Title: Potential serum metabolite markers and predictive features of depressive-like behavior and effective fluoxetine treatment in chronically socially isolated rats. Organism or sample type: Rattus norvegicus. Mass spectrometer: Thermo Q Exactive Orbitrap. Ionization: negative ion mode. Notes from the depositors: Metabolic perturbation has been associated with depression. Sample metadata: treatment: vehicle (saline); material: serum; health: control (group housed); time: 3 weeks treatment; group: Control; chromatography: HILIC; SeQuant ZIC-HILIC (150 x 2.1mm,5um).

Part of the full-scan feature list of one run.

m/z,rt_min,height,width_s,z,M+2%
294.065,7.61,1.1e5,13,-,-
265.093,7.61,7.4e4,27,-,-
186.944,7.61,6.7e4,16,-,-
335.650,7.61,5.2e4,16,-,-
481.236,7.61,3.1e4,16,-,-
462.263,7.61,2.5e4,16,-,-
207.052,7.66,4.7e5,40,-,-
252.055,7.66,4.5e5,13,-,-
92.035,7.66,4.3e5,27,-,-
258.992,7.66,1.8e5,13,-,-
306.678,7.66,1.3e5,16,-,-
288.975,7.66,1.2e5,23,-,-
126.032,7.66,1.2e5,16,-,-
345.019,7.66,1.2e5,13,-,-
277.758,7.66,1.2e5,16,-,-
286.977,7.66,1.1e5,20,-,-
178.845,7.66,1.0e5,16,-,-
184.946,7.66,9.9e4,16,-,-
347.017,7.66,9.6e4,13,-,-
180.843,7.66,8.7e4,16,-,-
161.010,7.66,8.7e4,27,-,-
253.002,7.66,8.1e4,13,-,-
267.850,7.66,8.0e4,16,-,-
265.852,7.66,7.4e4,16,-,-
251.004,7.66,7.3e4,13,-,-
435.252,7.66,6.9e4,23,-,-
146.907,7.66,4.9e4,16,-,-
398.034,7.66,3.7e4,16,-,-
113.001,7.66,2.7e4,57,-,-
132.068,7.66,2.4e4,47,-,-
88.005,7.66,2.4e4,70,-,-
206.068,7.66,2.4e4,13,-,-
256.997,7.66,2.2e4,16,-,-
789.550,7.66,2.2e4,20,-,-
118.006,7.66,1.9e4,192,-,-
407.220,7.66,1.9e4,17,-,-
78.958,7.66,1.9e4,27,-,-
152.995,7.66,1.7e4,20,-,-
110.001,7.66,1.5e4,129,-,-
391.667,7.72,5.5e5,13,-,-
389.669,7.72,4.9e5,13,-,-
258.982,7.72,4.8e5,23,1,101
537.162,7.72,4.5e5,16,-,-
539.160,7.72,4.4e5,16,1,-
220.767,7.72,3.9e5,20,-,-
513.162,7.72,3.8e5,13,-,-
515.160,7.72,3.7e5,13,-,-
126.924,7.72,3.3e5,13,-,-
184.824,7.72,3.3e5,13,-,-
180.828,7.72,3.0e5,16,-,-
392.021,7.72,2.7e5,16,1,-
124.926,7.72,2.6e5,13,-,-
390.023,7.72,2.3e5,16,-,-
290.695,7.72,1.9e5,13,-,-
393.664,7.72,1.8e5,13,-,-
226.761,7.72,1.8e5,20,-,-
304.680,7.72,1.5e5,16,-,-
249.008,7.72,1.5e5,13,-,-
302.682,7.72,1.4e5,16,-,-
409.236,7.72,1.4e5,23,1,-
89.047,7.72,9.5e4,40,-,-
374.064,7.72,9.1e4,16,-,-
372.066,7.72,8.3e4,16,-,-
303.681,7.72,8.1e4,16,-,-
89.016,7.72,6.6e4,37,-,-
347.717,7.72,6.1e4,16,-,-
228.972,7.72,5.6e4,23,-,-
360.049,7.72,5.1e4,16,-,-
396.036,7.72,5.0e4,13,-,-
369.614,7.72,4.9e4,13,-,-
358.051,7.72,4.7e4,13,-,-
199.824,7.72,4.7e4,27,-,-
89.033,7.72,4.5e4,54,-,-
148.905,7.72,4.3e4,16,-,-
308.676,7.72,4.3e4,16,-,-
100.005,7.72,4.0e4,23,-,-
343.721,7.72,3.9e4,16,-,-
437.267,7.72,3.3e4,16,-,-
122.001,7.72,2.4e4,77,-,-
200.960,7.72,1.8e4,16,-,-
369.083,7.77,3.3e5,13,1,-
258.008,7.77,1.2e5,13,-,-
345.719,7.77,8.2e4,16,-,-
231.063,7.77,6.8e4,17,-,-
305.679,7.77,5.6e4,16,-,-
204.052,7.77,4.9e4,13,-,-
434.022,7.77,3.9e4,13,-,-
173.010,7.77,3.1e4,20,-,-
103.041,7.83,5.5e5,119,-,-
92.035,7.83,4.5e5,37,-,-
129.057,7.83,3.3e5,63,-,-
71.014,7.83,1.4e5,60,-,-
201.822,7.83,7.9e4,27,-,-
257.078,7.83,6.6e4,10,-,-
138.032,7.83,5.2e4,20,-,-
127.016,7.83,3.0e4,54,-,-
203.820,7.83,2.8e4,23,-,-
170.998,7.88,5.5e5,13,-,-
365.135,7.88,2.1e5,13,-,-
207.995,7.88,1.6e5,20,2,-
553.102,7.88,1.3e5,20,1,-
89.003,7.88,9.6e4,20,-,-
416.995,7.88,6.0e4,17,-,-
337.039,7.88,4.6e4,23,-,-
208.055,7.88,3.6e4,40,-,-
203.038,7.88,2.6e4,20,-,-
209.856,7.88,1.7e4,23,-,-
526.294,7.94,3.9e5,13,-,-
178.816,7.94,2.8e5,27,-,-
528.310,7.94,2.7e5,13,-,-
176.818,7.94,1.7e5,17,-,-
180.814,7.94,1.2e5,17,-,-
491.134,7.94,8.8e4,13,-,-
262.130,7.94,7.8e4,13,-,-
265.919,7.94,6.4e4,10,-,-
193.036,7.94,5.8e4,20,-,-
194.997,7.94,4.1e4,20,-,-
232.932,7.94,3.0e4,27,-,-
311.169,7.94,2.1e4,24,-,-
144.960,7.94,1.8e4,60,-,-
84.991,7.94,1.8e4,24,-,-
504.309,7.99,2.2e5,13,-,-
106.982,7.99,2.1e5,13,-,-
506.325,7.99,1.5e5,17,-,-
305.055,7.99,1.4e5,13,-,-
161.047,7.99,1.3e5,136,-,-
125.992,7.99,1.1e5,13,-,-
645.305,7.99,9.1e4,13,-,-
255.080,7.99,7.5e4,10,-,-
283.263,7.99,7.2e4,13,-,-
647.321,7.99,7.2e4,10,-,-
94.982,7.99,6.7e4,13,-,-
122.977,7.99,5.9e4,17,-,-
250.039,7.99,5.6e4,17,-,-
508.341,7.99,5.0e4,20,-,-
135.031,7.99,3.9e4,53,-,-
391.091,7.99,2.8e4,13,-,-
137.037,7.99,2.5e4,20,-,-
268.997,7.99,1.9e4,13,-,-
233.930,7.99,1.9e4,17,-,-
185.119,7.99,1.9e4,40,-,-
144.925,7.99,1.5e4,34,-,-
134.896,7.99,1.5e4,20,-,-
204.125,7.99,1.4e4,21,-,-
162.021,7.99,1.2e4,24,-,-
266.088,8.05,5.5e5,14,1,-
132.869,8.05,5.3e5,17,-,-
231.932,8.05,3.8e5,24,-,-
133.016,8.05,3.3e5,27,1,-
258.057,8.05,2.0e5,14,-,-
220.083,8.05,1.6e5,14,-,-
310.114,8.05,1.4e5,10,-,-
255.233,8.05,1.2e5,14,-,-
239.078,8.05,1.0e5,14,-,-
66.593,8.05,6.6e4,10,-,-
221.013,8.05,5.3e4,20,-,-
187.943,8.05,5.1e4,24,-,-
138.032,8.05,5.0e4,17,-,-
160.898,8.05,4.6e4,63,-,-
138.021,8.05,3.8e4,34,-,-
261.128,8.05,3.7e4,17,-,-
110.026,8.05,3.0e4,20,-,-
275.998,8.05,3.0e4,34,-,-
187.098,8.05,2.8e4,83,-,-
229.953,8.05,2.3e4,20,-,-
138.861,8.05,2.2e4,17,-,-
285.083,8.05,2.1e4,20,-,-
182.047,8.05,2.1e4,24,-,-
211.037,8.05,2.1e4,14,-,-
188.934,8.05,2.0e4,40,-,-
128.961,8.05,1.8e4,27,-,-
205.072,8.05,1.8e4,21,-,-
127.041,8.05,1.5e4,84,-,-
361.150,8.05,1.4e4,21,-,-
165.031,8.05,1.4e4,20,-,-
173.046,8.05,1.2e4,24,-,-
159.104,8.05,1.2e4,20,-,-
145.015,8.11,3.7e5,24,-,-
464.314,8.11,3.6e5,10,-,-
215.033,8.11,3.4e5,14,-,-
134.866,8.11,3.3e5,17,-,-
230.997,8.11,3.3e5,14,-,-
265.093,8.11,3.3e5,14,1,11
585.305,8.11,3.1e5,10,-,-
75.009,8.11,2.5e5,54,-,-
242.052,8.11,2.4e5,17,-,-
450.262,8.11,2.3e5,10,-,-
101.025,8.11,2.1e5,40,-,-
160.041,8.11,1.5e5,14,-,-
438.262,8.11,1.3e5,10,-,-
136.864,8.11,1.3e5,20,-,-
217.030,8.11,1.1e5,14,-,-
167.003,8.11,9.2e4,10,-,-
201.023,8.11,8.7e4,14,-,-
155.875,8.11,8.7e4,24,-,-
162.895,8.11,5.6e4,30,-,-
164.837,8.11,5.3e4,17,-,-
151.041,8.11,4.8e4,17,-,-
313.093,8.11,4.7e4,20,-,-
157.873,8.11,4.5e4,24,-,-
115.022,8.11,3.1e4,31,-,-
229.938,8.11,2.3e4,14,-,-
180.880,8.11,2.3e4,17,-,-
69.009,8.11,2.2e4,70,-,-
98.026,8.11,1.8e4,21,-,-
124.042,8.11,1.8e4,41,-,-
340.960,8.11,1.8e4,14,-,-
255.822,8.11,1.5e4,20,-,-
233.155,8.11,1.3e4,37,-,-
171.115,8.16,4.8e5,10,-,-
144.031,8.16,1.2e5,20,-,-
635.284,8.16,7.2e4,14,-,-
188.950,8.16,3.9e4,50,-,-
192.929,8.16,2.8e4,73,-,-
199.073,8.16,2.6e4,27,-,-
102.950,8.16,2.6e4,40,-,-
469.781,8.16,1.6e4,14,-,-
850.561,8.22,5.2e5,14,-,-
195.052,8.22,6.8e4,14,-,-
215.140,8.28,1.9e5,10,-,-
870.587,8.28,1.3e5,10,1,-
840.576,8.28,9.5e4,10,-,-
171.948,8.28,5.3e4,23,-,-
800.545,8.34,2.2e5,13,1,-
812.581,8.34,7.1e4,13,-,-
868.571,8.34,4.8e4,13,1,-
171.042,8.34,1.0e4,14,-,-
89.177,8.39,5.0e5,10,-,-
147.046,8.39,4.3e5,10,-,-
788.546,8.39,2.7e5,10,1,-
816.576,8.39,1.5e5,13,1,-
792.533,8.39,7.1e4,16,1,-
160.045,8.39,2.6e4,33,-,-
572.299,8.39,1.9e4,13,-,-
238.130,8.44,4.4e5,13,-,-
71.014,8.44,4.3e5,13,-,-
119.036,8.44,3.1e5,44,-,-
184.075,8.44,2.8e5,13,-,-
238.039,8.44,2.8e5,13,-,-
776.545,8.44,2.6e5,13,1,-
520.268,8.44,2.6e5,13,1,-
846.587,8.44,2.5e5,16,1,13
842.556,8.44,2.2e5,20,1,-
310.002,8.44,2.1e5,13,-,-
522.284,8.44,1.8e5,13,1,-
774.530,8.44,1.8e5,13,1,-
844.570,8.44,1.3e5,13,1,-
377.102,8.44,1.2e5,13,-,-
89.047,8.44,8.6e4,23,-,-
186.072,8.44,7.6e4,13,-,-
524.299,8.44,6.7e4,20,-,-
324.073,8.44,2.5e4,16,-,-
145.088,8.44,1.9e4,30,-,-
416.156,8.50,2.2e5,13,-,-
750.530,8.50,2.1e5,13,-,-
225.550,8.50,1.9e5,13,-,-
790.597,8.50,1.5e5,13,-,-
764.545,8.50,1.4e5,13,1,-
816.539,8.50,1.2e5,10,1,-
330.203,8.50,8.2e4,13,-,-
886.582,8.50,5.0e4,16,-,-
89.034,8.50,4.6e4,93,-,-
762.566,8.50,4.4e4,13,-,-
285.083,8.55,4.6e5,13,-,-
248.114,8.55,3.2e5,13,-,-
188.094,8.55,2.3e5,13,-,-
764.582,8.55,2.3e5,13,-,-
144.104,8.55,2.2e5,13,-,-
858.551,8.55,1.8e5,16,-,-
209.067,8.55,1.8e5,23,-,-
239.077,8.55,1.5e5,13,-,-
874.545,8.55,1.1e5,16,1,-
137.026,8.55,1.1e5,49,-,-
299.098,8.55,1.0e5,13,-,-
267.072,8.55,1.0e5,13,-,-
133.052,8.55,9.7e4,30,-,-
329.109,8.55,9.7e4,10,-,-
834.551,8.55,8.0e4,10,-,-
178.881,8.55,7.6e4,16,-,-
193.036,8.55,6.9e4,23,-,-
255.072,8.55,4.7e4,16,-,-
131.047,8.55,4.5e4,39,-,-
125.026,8.55,2.7e4,43,-,-
78.986,8.55,2.4e4,20,-,-
126.937,8.61,3.8e5,39,-,-
75.009,8.61,3.5e5,43,-,-
143.036,8.61,3.4e5,19,1,-
144.047,8.61,2.8e5,13,-,-
137.106,8.61,2.2e5,10,-,-
220.083,8.61,2.1e5,13,-,-
131.036,8.61,1.8e5,19,-,-
157.099,8.61,1.7e5,13,-,-
89.003,8.61,1.0e5,20,-,-
245.043,8.61,8.9e4,16,-,-
315.072,8.61,8.9e4,16,-,-
139.008,8.61,8.3e4,10,-,-
457.236,8.61,7.9e4,39,-,-
131.011,8.61,6.7e4,13,-,-
152.987,8.61,6.1e4,16,-,-
163.062,8.61,5.8e4,23,-,-
367.105,8.61,5.6e4,10,-,-
78.919,8.61,5.4e4,20,-,-
262.129,8.61,4.8e4,23,-,-
433.236,8.61,4.8e4,36,-,-
99.010,8.61,4.6e4,26,-,-
201.023,8.61,4.6e4,33,-,-
130.931,8.61,4.5e4,56,-,-
182.997,8.61,4.4e4,13,-,-
146.019,8.61,4.2e4,20,-,-
179.065,8.61,3.7e4,23,-,-
120.040,8.61,3.0e4,36,-,-
118.052,8.61,3.0e4,43,-,-
221.067,8.61,2.9e4,29,-,-
225.074,8.61,2.7e4,23,-,-
172.099,8.61,2.5e4,16,-,-
362.875,8.61,2.4e4,29,-,-
103.005,8.61,2.4e4,16,-,-
147.067,8.61,1.5e4,43,-,-
140.011,8.66,4.9e5,13,-,-
118.905,8.66,1.7e5,39,-,-
116.930,8.66,1.1e5,33,-,-
122.026,8.66,5.8e4,126,-,-
116.037,8.66,5.3e4,16,-,-
161.010,8.66,5.2e4,20,-,-
187.942,8.66,4.9e4,23,-,-
115.005,8.66,4.5e4,36,-,-
135.972,8.66,3.6e4,29,-,-
166.015,8.66,3.0e4,26,-,-
172.026,8.66,2.6e4,33,-,-
191.021,8.66,2.3e4,26,-,-
285.031,8.66,2.0e4,16,-,-
80.975,8.66,1.7e4,36,-,-
231.932,8.72,3.0e5,23,-,-
86.000,8.72,2.1e5,23,-,-
117.021,8.72,1.8e5,26,-,-
116.908,8.72,1.6e5,39,-,-
96.010,8.72,7.2e4,20,-,-
356.099,8.72,7.1e4,13,-,-
232.932,8.72,2.9e4,29,-,-
208.055,8.72,2.8e4,26,-,-
135.037,8.72,2.7e4,16,-,-
203.937,8.72,2.1e4,23,-,-
173.046,8.72,2.0e4,26,-,-
124.009,8.72,1.8e4,33,-,-
89.040,8.72,1.4e4,23,-,-
190.929,8.77,2.3e5,36,-,-
315.093,8.77,2.0e5,20,-,-
230.997,8.77,1.4e5,33,-,-
306.999,8.77,1.2e5,23,-,-
146.940,8.77,1.2e5,23,-,-
340.960,8.77,7.9e4,23,-,-
245.060,8.77,6.8e4,13,-,-
83.025,8.77,6.7e4,36,-,-
155.875,8.77,6.3e4,59,-,-
240.979,8.77,6.1e4,20,-,-
180.879,8.77,5.0e4,20,-,-
159.067,8.77,4.9e4,36,-,-
91.032,8.77,3.5e4,59,-,-
130.060,8.77,3.0e4,76,-,-
205.072,8.77,2.9e4,29,-,-
235.927,8.77,2.3e4,39,-,-
82.946,8.77,2.1e4,33,-,-
92.035,8.83,4.9e5,46,-,-
855.660,8.83,4.7e5,13,1,-
137.106,8.83,2.7e5,13,-,-
361.107,8.83,1.7e5,13,-,-
829.645,8.83,1.7e5,10,-,-
293.176,8.83,1.5e5,43,-,-
190.109,8.83,1.1e5,10,-,-
223.040,8.83,1.1e5,13,-,-
283.035,8.83,6.3e4,16,-,-
145.063,8.83,6.1e4,10,-,-
363.107,8.83,6.0e4,20,-,-
140.987,8.83,5.7e4,36,-,-
230.012,8.83,5.0e4,20,-,-
274.022,8.83,4.8e4,20,-,-
120.014,8.83,4.5e4,20,-,-
157.013,8.83,4.1e4,60,-,-
186.023,8.83,3.3e4,16,-,-
338.090,8.83,3.2e4,16,-,-
189.932,8.83,2.8e4,67,-,-
775.597,8.88,2.4e5,13,1,-
773.582,8.88,2.1e5,10,-,-
831.659,8.88,1.0e5,17,-,-
846.679,8.88,2.9e4,17,-,-
112.017,8.88,2.1e4,20,-,-
89.028,8.94,3.3e5,43,-,-
271.070,8.94,2.6e5,10,-,-
381.188,8.94,1.2e5,10,-,-
89.034,8.94,7.1e4,33,-,-
121.031,8.94,6.2e4,137,-,-
138.032,8.94,3.9e4,43,-,-
104.045,8.94,2.9e4,192,-,-
142.067,8.99,5.2e5,10,-,-
300.039,8.99,3.5e5,13,-,-
145.052,8.99,6.4e4,103,-,-
497.075,8.99,6.3e4,17,-,-
378.241,9.05,3.6e5,13,-,-
591.351,9.10,4.6e5,13,-,-
632.358,9.10,4.0e5,13,-,-
